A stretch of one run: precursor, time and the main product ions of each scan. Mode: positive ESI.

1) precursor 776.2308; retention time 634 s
mass	223.0623	281.0510	285.0091	299.0616	355.0698	356.0706	357.0688	359.0298	371.0988	429.0876
INTENSITY	45	27	20	43	100	36	20	28	34	31

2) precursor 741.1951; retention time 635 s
mass	147.0637	149.0449	221.0831	239.0940	281.0512	282.0524	299.0625	341.0180	359.0280	415.0386
INTENSITY	26	57	22	33	59	25	100	33	34	26

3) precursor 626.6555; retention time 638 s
mass	394.9709	455.9920	478.9918	540.0038	541.0070	542.0096	559.0234	623.0312	624.0340	625.0364
INTENSITY	5	4	6	6	16	6	4	100	68	10

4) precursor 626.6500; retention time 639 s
mass	190.8998	477.9905	478.9922	541.0082	542.0117	559.0184	622.0278	623.0323	624.0332	625.0348
INTENSITY	4	4	5	14	6	4	4	100	69	7

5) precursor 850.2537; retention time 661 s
mass	223.0630	281.0508	299.0621	341.0178	355.0693	356.0721	357.0678	359.0289	371.1001	429.0879
INTENSITY	16	16	26	17	100	34	25	21	36	31

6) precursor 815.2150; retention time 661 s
mass	149.0444	221.0828	225.0441	239.0949	281.0508	299.0608	355.0698	356.0717	357.0692	359.0268
INTENSITY	22	43	19	34	32	50	100	39	23	19

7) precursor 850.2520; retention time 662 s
mass	223.0626	281.0499	299.0630	341.0190	355.0704	356.0703	357.0704	359.0287	371.1002	429.0895
INTENSITY	23	20	27	19	100	33	17	31	39	26

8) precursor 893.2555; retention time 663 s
mass	223.0651	225.0410	299.0641	341.0153	355.0697	356.0700	357.0702	359.0281	371.1007	429.0918
INTENSITY	26	16	19	19	100	30	15	26	32	35

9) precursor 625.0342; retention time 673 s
mass	393.9708	455.9878	475.9942	477.9893	540.0062	558.0175	622.0291	623.0318
INTENSITY	2	2	2	4	11	4	100	18

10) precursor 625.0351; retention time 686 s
mass	393.9713	455.9873	475.9938	477.9890	540.0056	558.0162	622.0288	623.0322
INTENSITY	3	3	3	4	12	4	100	17

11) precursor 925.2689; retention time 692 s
mass	281.0522	299.0642	341.0190	355.0707	356.0730	357.0720	359.0301	371.1025	429.0883	445.1186
INTENSITY	18	31	29	100	37	20	31	45	45	18

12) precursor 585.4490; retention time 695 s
mass	80.9477	82.9452	117.9587	123.0428	190.9002	333.1656	529.3882	558.0175	583.4429	585.4496
INTENSITY	11	6	5	5	5	4	5	11	4	100

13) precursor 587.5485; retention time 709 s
mass	80.9501	90.9756	193.0818	197.0810	585.4440	587.5533
INTENSITY	5	6	6	6	13	100

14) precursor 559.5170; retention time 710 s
mass	64.9765	107.9662	195.0992	209.0774	237.1134	253.1079	557.3200	557.4359	557.4926	559.5214
INTENSITY	11	10	9	6	8	6	6	8	8	100

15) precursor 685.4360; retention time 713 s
mass	685.4359
INTENSITY	100

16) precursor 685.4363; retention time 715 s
mass	685.4363
INTENSITY	100

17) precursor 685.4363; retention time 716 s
mass	559.5191	685.4359
INTENSITY	1	100

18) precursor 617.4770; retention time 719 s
mass	331.9511	393.9691	475.9910	477.9873	540.0081	558.0175	559.5164	560.5205	561.5259	615.5798
INTENSITY	6	8	9	16	30	10	100	33	7	27

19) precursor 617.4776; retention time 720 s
mass	393.9671	413.9778	455.9884	475.9935	477.9879	540.0059	558.0161	559.5195	560.5225	615.5795
INTENSITY	18	18	31	17	35	92	25	100	42	48

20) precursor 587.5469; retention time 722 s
mass	76.0054	80.9467	107.9682	123.0409	132.9876	558.0087	585.4471	585.5356	587.5489
INTENSITY	6	11	9	7	7	7	6	6	100

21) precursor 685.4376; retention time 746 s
mass	216.9246	226.9500	319.1577	683.4246	683.6378	685.4375
INTENSITY	6	6	4	5	5	100

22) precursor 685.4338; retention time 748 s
mass	80.9458	184.8910	187.0339	216.9202	383.1751	683.4429	683.6100	685.4352
INTENSITY	5	4	3	5	4	4	4	100

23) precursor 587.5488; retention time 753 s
mass	158.9644	195.0970	216.9210	221.1171	222.9733	311.1446	585.4810	585.5342	587.5473
INTENSITY	4	5	11	5	5	5	11	46	100

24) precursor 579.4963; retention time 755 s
mass	64.9776	90.9776	107.9673	184.8881	265.1080	279.1604	576.4195	577.3213	577.4168	579.4968
INTENSITY	7	9	6	5	5	5	6	6	6	100

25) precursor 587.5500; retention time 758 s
mass	80.9473	117.9572	158.9632	585.4512	585.5344	587.5496
INTENSITY	6	6	7	6	18	100

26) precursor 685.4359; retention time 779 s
mass	82.9452	123.0438	197.0775	216.9221	243.9413	683.4477	685.4367
INTENSITY	5	5	5	12	5	5	100

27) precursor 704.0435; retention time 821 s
mass	602.0242	622.0298	644.0103	645.0094	646.0130
INTENSITY	6	8	100	20	7

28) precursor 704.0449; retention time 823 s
mass	582.0205	602.0295	622.0263	644.0099	645.0164
INTENSITY	5	11	5	100	20

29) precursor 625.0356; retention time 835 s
mass	393.9697	455.9880	475.9947	477.9895	540.0061	558.0152	622.0287	623.0316
INTENSITY	2	2	3	5	11	4	100	18

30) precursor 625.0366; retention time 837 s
mass	393.9709	455.9870	475.9930	477.9897	540.0059	558.0164	622.0288	623.0315
INTENSITY	3	2	3	5	11	4	100	18

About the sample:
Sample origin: Homo sapiens
Instrument: maXis
Preparation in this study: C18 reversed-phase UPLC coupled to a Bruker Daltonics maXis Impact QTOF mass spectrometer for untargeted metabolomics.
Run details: method: C18 RP-UPLC, Bruker maXis Impact
Title: ONR Fecal match - ONR Plasma match
